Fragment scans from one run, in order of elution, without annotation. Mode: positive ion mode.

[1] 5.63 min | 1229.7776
120.0806 4
126.0547 1
167.1176 1
171.1488 1
195.1127 1
199.1439 1
217.1336 6
245.1285 6
263.1391 1
279.1707 4
342.1812 3
360.1915 4
376.2234 11
473.2750 100
474.2778 1
671.4105 12
693.3931 1
694.3945 2

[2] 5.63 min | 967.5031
155.0814 17
183.1492 26
217.1338 10
230.1138 31
240.1709 6
245.1286 8
252.1345 12
337.2236 60
365.2185 47
462.2707 3
512.2858 4
577.2980 8
581.3439 7
594.3240 76
609.3391 21
741.3912 4
821.4160 4
838.4431 100

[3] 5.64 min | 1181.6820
120.0807 4
126.0549 2
171.1493 1
195.1128 1
199.1441 1
217.1338 6
245.1288 6
263.1393 1
279.1710 5
342.1813 3
360.1920 4
376.2239 11
473.2756 100
671.4114 10

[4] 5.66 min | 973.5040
116.0714 100
183.1508 22
211.1465 10
217.1357 11
229.1570 22
244.1318 35
337.2270 9
365.2226 12
372.1970 11
393.2553 12
421.2493 18
425.2813 21
436.2614 8
440.2554 20
454.2713 29
455.2737 22
487.2605 9
534.3344 18

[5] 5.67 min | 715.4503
86.0976 6
95.0617 5
136.0891 69
164.0846 60
183.1524 15
211.1478 9
229.1306 5
229.1590 93
234.1281 9
249.1757 32
277.1341 5
277.1713 100
287.1928 4
331.1826 4
390.2577 4
439.3007 22
459.3165 4
487.3117 25

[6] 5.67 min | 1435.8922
126.0550 2
167.1182 1
171.1495 1
195.1132 1
199.1446 1
217.1340 7
229.1553 1
245.1290 6
263.1396 1
279.1713 5
342.1818 3
360.1922 5
376.2245 11
473.2153 1
473.2764 100
474.2797 1
671.4122 12

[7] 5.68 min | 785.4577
98.0600 3
120.0808 7
126.0550 2
169.1339 2
183.1497 2
186.1241 12
195.1132 2
214.1193 5
217.1342 11
245.1290 8
263.1402 2
279.1717 7
313.1888 4
342.1826 5
360.1931 6
376.2251 12
473.2779 100
572.3466 3

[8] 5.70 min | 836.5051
110.0713 50
178.1343 13
183.1497 91
211.1448 68
223.1561 57
244.1665 24
251.1512 78
279.1718 15
308.1988 9
321.1282 27
349.1230 22
376.2253 100
421.2836 11
461.2890 36
488.2888 11
489.3094 8
586.3625 62
836.5043 76

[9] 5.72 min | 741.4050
84.0461 8
86.0981 23
102.0571 16
183.1535 12
189.0914 11
213.0921 11
227.1082 7
229.1603 14
230.0907 9
230.1192 100
244.1347 8
272.1564 54
300.1521 85
338.1224 14
366.1174 15
413.2396 59
512.3092 20
513.1896 12

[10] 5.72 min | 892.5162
110.0711 4
183.1491 7
199.1078 9
209.0922 6
211.1441 4
227.1027 26
229.1548 40
294.1817 5
312.1923 7
325.1873 5
326.2076 100
340.1867 20
426.2351 6
436.2196 6
454.2295 59
539.3183 8
549.3027 5
567.3133 53

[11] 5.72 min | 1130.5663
120.0806 3
155.0813 7
183.1491 13
217.1337 4
230.1137 16
233.1286 5
240.1708 3
252.1343 6
261.1235 4
337.2236 26
365.2184 18
577.2983 4
594.3244 24
741.3924 5
744.4069 7
772.4010 10
984.4808 5
1001.5056 100

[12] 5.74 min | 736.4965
86.0976 20
169.1364 22
183.1524 33
197.1318 24
211.1478 49
213.1636 6
215.1428 40
229.1588 12
292.2081 7
310.1748 5
310.2186 100
328.2293 13
381.2940 23
395.3094 10
409.2896 50
423.3053 42
494.3795 21
522.3750 60

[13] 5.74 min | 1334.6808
147.0761 5
244.1290 35
278.1500 25
296.1606 7
341.1817 100
377.2189 5
391.2347 9
419.2295 5
488.2515 9
526.2702 6
599.3179 19
617.3288 8
673.3359 8
698.3856 26
716.3957 9
847.4348 11
994.5012 4
1013.5075 5

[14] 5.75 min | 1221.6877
120.0815 21
169.1348 19
183.1508 11
197.1301 24
217.1356 21
229.1569 11
245.1307 17
296.2004 19
342.1849 21
455.2707 19
456.2746 13
473.2810 100
583.3300 26
584.3328 28
827.4373 42
828.4400 84
850.5355 11
978.5941 36

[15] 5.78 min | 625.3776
86.0963 11
116.0705 3
183.1494 22
188.0707 4
205.0974 5
211.1443 17
229.1550 10
230.1586 4
256.1447 3
284.1398 7
286.1768 11
302.1505 70
306.2178 2
324.2289 3
397.2229 2
415.2350 4
496.3117 3
625.3763 100

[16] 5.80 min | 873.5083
98.0600 3
120.0808 5
126.0550 2
185.0922 5
195.1128 2
203.1029 2
217.1338 9
245.1287 8
263.1389 2
279.1708 7
284.1610 12
302.1719 2
342.1812 3
360.1916 5
376.2234 12
401.2407 3
473.2749 100
572.3432 3

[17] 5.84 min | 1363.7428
129.1019 10
217.1334 10
226.1550 36
229.1547 4
244.1291 13
325.2235 4
340.1324 6
369.2502 4
438.3081 12
487.2017 4
634.4282 6
682.4286 11
793.4066 5
811.4155 11
878.5457 4
924.4987 7
1120.6200 4
1363.7390 100

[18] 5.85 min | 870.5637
101.0603 5
117.0917 4
127.0874 7
129.0919 3
131.0711 7
133.0868 100
147.1026 6
155.0824 4
175.0978 7
177.1136 24
183.1508 7
191.1295 4
211.1458 4
212.1050 7
215.1409 21
221.1404 5
272.1631 8
870.5644 9

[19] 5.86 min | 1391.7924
169.1332 30
226.1184 100
227.1022 37
325.1870 73
326.1888 20
344.1814 87
345.1841 24
396.2252 51
588.3022 32
589.3059 28
659.3411 20
660.3430 20
804.4962 37
805.4999 52
983.5173 34
984.5217 81
1049.6180 31
1180.6405 56

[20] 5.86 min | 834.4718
98.0599 2
126.0548 2
169.1336 1
183.1491 2
195.1128 2
211.1441 2
228.1344 3
229.1547 38
254.1500 4
282.1457 1
310.2126 2
326.2072 100
351.1657 4
368.1924 2
396.1877 9
464.2492 2
481.2761 2
509.2704 11

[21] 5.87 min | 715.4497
86.0976 7
136.0891 60
164.0483 16
164.0846 50
183.1523 13
211.1478 8
229.1307 5
229.1589 100
234.1279 4
249.1757 24
277.1344 9
277.1712 79
287.1922 4
331.1828 4
439.3004 23
459.3166 4
487.3116 19
715.4570 52

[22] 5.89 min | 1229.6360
155.0815 15
183.1493 27
217.1339 17
229.1550 7
230.1139 28
235.1447 7
240.1710 5
245.1287 9
252.1346 10
263.1392 6
337.2240 53
365.2190 42
577.3000 7
594.3251 71
609.3401 13
838.4459 30
871.4710 15
1100.5746 100

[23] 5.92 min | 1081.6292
183.1490 22
199.1076 7
211.1440 20
215.1390 7
217.1335 8
227.1025 14
245.1284 5
310.2128 13
324.2278 6
344.1812 39
381.2498 14
423.2970 6
491.2490 4
494.3330 12
588.3021 22
659.3380 8
738.4522 10
1081.6251 100

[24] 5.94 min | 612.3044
86.0964 2
120.0808 2
130.0661 2
183.1492 6
211.1441 3
215.1391 2
227.1179 26
229.1549 2
255.1127 100
283.1078 66
312.1916 2
330.2019 3
342.1805 2
380.1605 27
465.2492 1
493.2422 1

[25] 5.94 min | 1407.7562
183.1490 43
211.1440 25
212.1028 85
227.1025 30
309.1555 18
310.2127 24
344.1814 100
422.2405 35
521.3082 20
588.3027 67
592.3452 22
659.3396 68
707.3711 20
749.4188 20
820.4548 65
1064.5750 27
1179.6361 32
1407.7405 58

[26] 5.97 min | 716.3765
120.0834 9
127.0894 29
155.0851 18
183.1331 10
183.1536 100
188.0750 10
205.1021 11
211.1494 46
217.1389 9
244.1354 19
284.1468 18
302.1578 10
318.1894 11
371.2172 9
399.2135 11
415.2452 77
484.3043 13
512.2993 17

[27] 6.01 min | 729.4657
126.1298 3
150.1051 74
176.1088 8
178.0733 3
178.1007 100
183.1526 5
211.1482 3
229.1591 33
245.1808 4
263.1574 3
263.1918 46
291.1309 3
291.1476 5
291.1876 93
439.3007 5
473.3329 3
501.3282 20
552.3865 4

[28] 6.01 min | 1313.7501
120.0806 4
126.0548 2
169.1335 2
171.1490 3
195.1129 1
197.1286 2
199.1441 3
217.1337 7
245.1287 7
279.1709 5
342.1815 3
360.1916 5
376.2236 11
395.2662 1
473.2753 100
572.3441 7
770.3539 2
770.4792 23

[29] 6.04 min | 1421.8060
199.1071 7
217.1332 9
245.1282 10
296.1971 7
298.1762 14
342.1808 13
344.1812 10
397.2451 12
427.2706 9
455.2650 17
472.2921 8
496.3123 8
583.3237 34
926.4963 100
927.5018 7
950.5697 8
1078.6272 17
1421.8003 55

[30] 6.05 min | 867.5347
169.1332 17
183.1488 14
197.1279 18
211.1439 18
263.1390 42
310.2130 41
342.1813 21
360.1921 100
381.2874 15
409.2821 35
413.2561 18
441.2509 32
473.2768 43
508.3502 33
554.3354 26
669.3979 47
752.4714 17
867.5345 24

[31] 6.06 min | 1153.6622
120.0806 5
169.1334 10
197.1284 11
217.1337 7
245.1287 6
279.1708 5
296.1974 10
298.1767 3
360.1921 4
376.2239 11
395.2662 3
473.2758 100
564.3149 5
572.3451 5
582.3250 4
663.3823 13
681.3926 20
1153.6565 13

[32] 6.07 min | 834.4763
98.0599 3
120.0807 7
126.0549 3
136.0757 4
167.1180 1
169.1336 2
195.1129 2
217.1339 11
235.1447 7
245.1289 9
263.1394 6
279.1711 8
342.1818 4
360.1925 7
376.2243 14
473.2766 100
572.3456 5
834.4739 3

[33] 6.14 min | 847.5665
98.0599 5
167.1180 4
183.1493 31
211.1443 33
215.1393 14
308.1978 48
310.2131 20
328.2234 6
379.2716 24
393.2874 7
407.2664 75
421.2822 15
423.2979 9
492.3550 24
520.3497 100
605.4395 15
633.4338 91
734.4814 10

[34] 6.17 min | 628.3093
116.0705 22
155.0814 5
183.1492 84
208.0352 5
211.1440 56
217.1338 5
229.1548 30
230.1579 9
231.1243 6
255.1127 5
275.1141 100
286.1763 5
303.1089 44
326.2073 28
372.1689 5
383.2291 14
384.2321 17
400.1614 34

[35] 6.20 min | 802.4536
98.0599 3
120.0807 7
126.0549 3
167.1180 1
169.1337 2
195.1129 2
203.1216 8
217.1340 11
231.1167 4
245.1290 10
263.1396 2
279.1712 7
312.1750 1
342.1819 4
360.1927 6
376.2246 14
473.2770 100
572.3458 5

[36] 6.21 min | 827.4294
120.0799 39
126.0540 12
195.1111 11
213.1217 11
217.1321 42
229.1532 13
245.1262 39
342.1783 42
358.2090 15
376.2220 12
427.2672 27
455.2615 35
472.2868 15
473.2715 77
486.2652 15
555.3210 11
583.3181 60
827.4230 100

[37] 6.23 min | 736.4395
98.0615 17
120.0826 81
169.1364 72
195.1163 20
197.1319 83
211.1479 34
245.1333 17
296.2029 79
310.2188 56
342.1878 100
395.2738 27
409.2898 68
510.3174 21
522.3752 40
538.3130 29
609.3883 23
637.3834 43
708.4568 18

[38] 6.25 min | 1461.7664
169.1332 10
217.1333 9
245.1279 7
338.1341 5
342.1809 16
358.2123 4
409.2090 5
427.2710 8
437.2036 10
455.2652 22
472.2918 8
486.2700 5
536.2711 8
555.3293 6
583.3238 53
635.3400 6
827.4282 100
926.4948 6

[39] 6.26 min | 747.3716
132.0836 10
160.1157 28
217.1388 17
229.1385 2
231.1132 2
231.1264 4
231.1549 48
245.0743 4
245.0878 9
245.1192 100
259.1013 3
259.1167 6
259.1505 75
356.2059 13
392.1921 5
475.2835 8
489.2465 24
503.2780 19

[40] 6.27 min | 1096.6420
120.0807 6
217.1339 8
226.1191 27
245.1289 6
279.1713 6
325.1878 19
360.1925 5
376.2246 11
424.2574 9
473.2768 100
474.2799 10
475.2818 4
507.2932 5
525.3051 6
572.3455 5
606.3629 8
624.3746 12
1096.6504 53

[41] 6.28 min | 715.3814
86.0976 1
91.0555 1
183.1523 1
186.0946 3
208.0812 2
208.0917 4
208.1158 66
229.1589 6
305.1103 3
305.1287 5
305.1708 100
333.0958 1
333.1662 33
372.1799 1
390.1898 6
487.2423 3
600.3298 2
618.3408 20

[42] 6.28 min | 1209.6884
120.0816 5
169.1349 12
197.1301 12
217.1357 9
242.1161 5
245.1308 7
279.1729 5
296.2004 14
343.1649 8
376.2277 9
395.2703 6
473.2805 100
539.2874 7
572.3506 5
620.3471 5
638.3573 13
719.4166 5
737.4264 16

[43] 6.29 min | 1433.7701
169.1340 15
217.1344 17
245.1295 13
342.1829 22
343.1861 12
409.2109 15
427.2732 11
455.2676 24
456.2712 23
472.2942 10
473.2878 13
508.2786 11
583.3268 52
584.3301 59
585.3332 26
827.4333 59
828.4361 100
829.4385 79

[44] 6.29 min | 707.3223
89.0597 3
98.0600 3
116.0707 3
126.0551 3
130.0500 4
144.0809 4
147.0765 10
183.1497 3
192.0844 28
195.1129 3
227.1030 2
230.1141 7
231.1169 3
244.1295 48
324.1560 3
339.1530 11
341.1822 100
367.1479 14

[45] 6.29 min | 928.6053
101.0603 6
103.0760 4
120.0815 4
131.0711 7
133.0868 100
134.0904 15
147.1028 6
175.0981 5
177.1135 21
178.1169 6
183.1510 6
191.1293 5
217.1358 7
221.1408 5
229.1570 10
245.1145 4
383.2339 5
473.2806 23

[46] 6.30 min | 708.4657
138.1300 6
183.1525 13
192.0874 7
217.1376 10
229.1590 33
242.1910 32
244.1338 13
245.1344 11
270.1869 12
310.2551 8
321.1335 10
339.2456 51
341.1888 16
342.1917 12
355.2774 21
367.2417 10
452.3326 100
480.3276 55

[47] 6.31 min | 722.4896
87.0453 19
89.0609 100
101.0612 14
103.0769 14
129.0930 3
131.0723 3
133.0880 55
145.0883 2
147.1039 19
175.0996 2
177.1152 8
191.1310 7
205.1472 2
235.1583 3
249.1740 2
268.1136 2
319.1612 2
337.2290 2

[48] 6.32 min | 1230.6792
120.0808 7
183.1496 15
211.1448 11
217.1342 11
229.1555 6
244.1299 11
245.1293 9
310.2140 9
337.2251 8
360.1935 8
365.2195 8
376.2256 9
473.2780 100
572.3470 7
603.3163 12
659.3456 8
740.4045 10
758.4147 24

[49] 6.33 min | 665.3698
86.0963 24
98.0599 5
120.0806 3
183.1491 100
211.1441 80
217.1337 3
229.1550 3
245.1861 15
306.2181 9
308.1971 3
324.2280 17
342.2388 95
421.2812 8
455.3226 9
473.2751 9
506.3690 4
534.3637 5
552.3754 4

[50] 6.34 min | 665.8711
86.0963 24
98.0600 5
120.0807 4
183.1493 100
211.1442 77
229.1551 4
245.1864 15
306.2183 8
308.1976 4
324.2284 16
342.2391 86
343.2419 5
421.2814 7
455.3232 8
473.2756 8
474.2797 4
534.3655 4
552.3750 4

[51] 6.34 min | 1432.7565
155.0811 11
183.1491 40
211.1440 34
217.1337 15
229.1548 64
245.1289 11
286.1767 21
310.2127 24
342.1831 10
383.2302 100
473.2759 20
627.3506 85
788.4042 14
790.4135 56
806.4149 11
1050.5310 30
1099.6178 17
1432.7551 67

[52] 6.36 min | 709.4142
86.0976 15
130.0520 5
147.0788 19
169.1364 9
197.1318 4
227.1066 5
229.1591 5
242.1795 19
243.1830 11
244.1034 5
244.1337 100
245.1368 42
270.1753 12
271.1784 8
367.2301 12
368.2330 13
441.2623 4
467.3033 4

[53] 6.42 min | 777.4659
86.0963 2
95.0602 4
174.1277 1
183.1493 5
198.1026 100
211.1443 4
226.0978 53
229.1550 46
234.1241 4
287.1876 3
311.1875 25
331.1772 3
339.1820 74
439.2927 12
521.3231 3
549.3188 18
552.3762 2
777.4654 35

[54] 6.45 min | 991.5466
115.0864 8
198.1236 8
213.0871 10
226.1188 56
284.1609 7
312.1561 12
339.2029 29
440.2507 6
468.2455 40
537.2671 5
553.3340 7
581.3298 22
650.3507 6
680.3976 26
779.3928 14
892.4759 14
963.5474 5
991.5494 100

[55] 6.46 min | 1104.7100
133.0856 48
177.1119 11
183.1490 9
199.1075 11
200.1393 20
227.1025 16
229.1181 7
308.1970 10
344.1815 27
345.1849 6
818.9576 8
819.4581 14
926.4957 6
948.4791 16
949.4833 10
990.5434 39
991.0443 100
991.5453 35

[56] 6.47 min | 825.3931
120.0805 25
147.0551 11
185.0709 17
211.0502 10
217.1336 13
229.1547 97
245.1288 9
256.1079 33
284.1031 37
308.1031 12
325.1294 84
403.1768 13
422.1819 9
431.1713 33
450.1767 100
473.2750 21
597.2444 40
825.3917 42

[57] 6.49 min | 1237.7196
159.1126 5
169.1333 7
197.1279 7
217.1334 8
226.1184 14
242.1499 8
245.1284 7
270.1448 21
296.1971 9
327.1662 11
371.1925 39
376.2232 11
424.2205 6
473.2751 100
567.3129 22
666.3805 36
765.4485 80
1237.7037 7

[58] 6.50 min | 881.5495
120.0806 6
183.1492 20
211.1442 22
217.1337 10
245.1287 9
279.1710 6
310.2130 25
342.1815 4
360.1922 7
376.2241 13
381.2870 4
407.2659 3
409.2819 7
473.2761 100
506.3337 3
572.3448 5
667.4179 4
881.5469 12

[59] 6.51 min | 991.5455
115.0861 10
198.1233 13
213.0868 15
226.1184 79
243.1353 7
284.1606 11
312.1558 17
339.2026 38
440.2506 8
468.2451 58
553.3334 9
581.3294 29
650.3500 8
680.3973 36
779.3925 18
892.4758 20
963.5510 7
991.5464 100

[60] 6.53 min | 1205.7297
183.1487 17
211.1437 11
217.1331 13
226.1182 51
227.1175 9
229.1545 13
245.1281 10
255.1124 24
283.1078 10
325.1869 51
376.2235 16
424.2563 25
473.2755 92
537.3381 11
634.3921 19
733.4600 59
896.5240 10
1205.7244 100

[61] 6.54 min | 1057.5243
130.0657 3
183.1493 1
227.1180 33
229.1549 18
255.1129 100
283.1080 41
380.1609 18
465.2484 2
493.2428 2
511.2538 3

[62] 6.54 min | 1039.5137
130.0655 4
183.1494 2
227.1180 39
229.1549 17
255.1128 100
283.1081 38
380.1609 13

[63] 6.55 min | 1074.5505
103.0387 2
130.0658 2
183.1490 1
227.1179 28
229.1548 19
255.1128 100
283.1080 49
380.1611 25
465.2487 3
493.2432 6
511.2540 10

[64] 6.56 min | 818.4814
98.0600 3
120.0808 10
126.0550 3
167.1180 2
195.1131 2
217.1339 12
219.1495 6
245.1290 11
247.1447 4
263.1396 2
279.1709 7
342.1817 5
360.1924 5
376.2233 14
473.2759 100
572.3443 5
620.3441 4
818.4819 2

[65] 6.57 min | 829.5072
120.0801 4
129.1018 22
130.0859 9
147.1123 10
183.1490 17
211.1438 7
212.1030 8
229.1548 11
244.1293 5
255.1126 5
283.2387 4
301.2491 100
344.1828 4
376.2246 4
377.2251 4
399.2614 4
588.3217 6
771.4761 8

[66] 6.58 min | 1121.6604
129.1019 4
155.0812 5
183.1489 9
185.0918 5
229.1546 8
230.1579 3
252.1346 3
301.2489 12
337.2236 10
365.2187 6
429.2139 9
457.2088 6
577.2993 5
611.2826 3
735.3885 3
736.3926 4
793.4233 30
821.4181 100

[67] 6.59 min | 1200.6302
120.0803 3
127.0862 7
136.0752 5
155.0810 10
183.1487 4
217.1332 13
229.1544 55
245.1282 7
286.1763 18
337.2226 4
383.2296 100
399.2029 7
408.1937 3
411.2247 22
530.2973 4
574.2876 14
627.3501 50
790.4135 15

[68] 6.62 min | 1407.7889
183.1491 17
211.1443 13
212.1030 37
217.1337 10
245.1287 8
309.1563 9
310.2130 13
376.2243 10
394.2465 8
422.2409 18
473.2758 100
521.3082 14
620.3747 9
822.4310 11
836.4496 15
917.5061 6
935.5168 65
1407.7788 14

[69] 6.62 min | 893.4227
192.0843 21
200.1394 4
214.1442 6
226.1191 13
242.1391 4
244.1295 19
315.1671 4
323.1717 7
339.1533 10
341.2076 7
367.1480 12
410.2043 5
428.2150 4
430.2304 11
440.2515 5
454.2914 4
473.2756 12
527.2819 100

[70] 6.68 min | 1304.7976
169.1335 10
217.1338 7
226.1189 43
245.1289 8
325.1877 43
376.2245 11
396.2622 7
424.2573 27
473.2768 100
521.3094 10
523.3246 10
620.3776 13
636.4090 9
733.4617 11
832.5304 51
896.5247 18
1092.6464 11
1304.7949 31

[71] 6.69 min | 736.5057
86.0976 3
87.0453 19
89.0610 100
101.0612 20
103.0769 24
129.0929 3
131.0724 4
133.0881 49
145.0882 3
147.1039 22
161.1199 3
177.1152 7
191.1311 9
205.1471 6
229.1591 5
235.1583 3
244.1336 4
249.1743 3

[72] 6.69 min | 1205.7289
183.1490 25
211.1440 18
212.1029 35
217.1334 16
310.2133 19
325.1876 21
376.2248 13
422.2414 26
473.2767 100
507.3297 15
521.3088 23
535.3248 18
583.3254 13
620.3760 24
634.3935 30
733.4615 83
827.4304 14
1205.7233 59

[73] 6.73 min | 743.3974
98.0615 5
120.0827 15
126.0569 4
167.1211 2
195.1162 3
217.1377 18
229.1591 4
245.1333 12
263.1442 2
279.1762 9
314.1928 5
342.1880 9
360.1990 8
368.1893 6
376.2312 18
473.1667 3
473.2030 4
473.2854 100

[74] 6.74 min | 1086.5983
120.0554 37
183.1491 19
229.1548 100
233.1397 33
255.1129 32
261.1346 28
337.1660 29
365.1611 21
392.1727 20
473.2760 22
505.2559 25
533.2508 20
593.3085 22
620.3195 25
733.4022 28
761.3973 83
971.5329 19
1086.5942 58

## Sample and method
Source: Escherichia coli
MS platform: Orbitrap ID-X
Method: Orbitrap ID-X LC-MS/MS
Extract: XAD resin
Medium: LB
Project: Non-targeted LC-MS/MS of culture extract of heterologous lasso peptide production strains
Tags: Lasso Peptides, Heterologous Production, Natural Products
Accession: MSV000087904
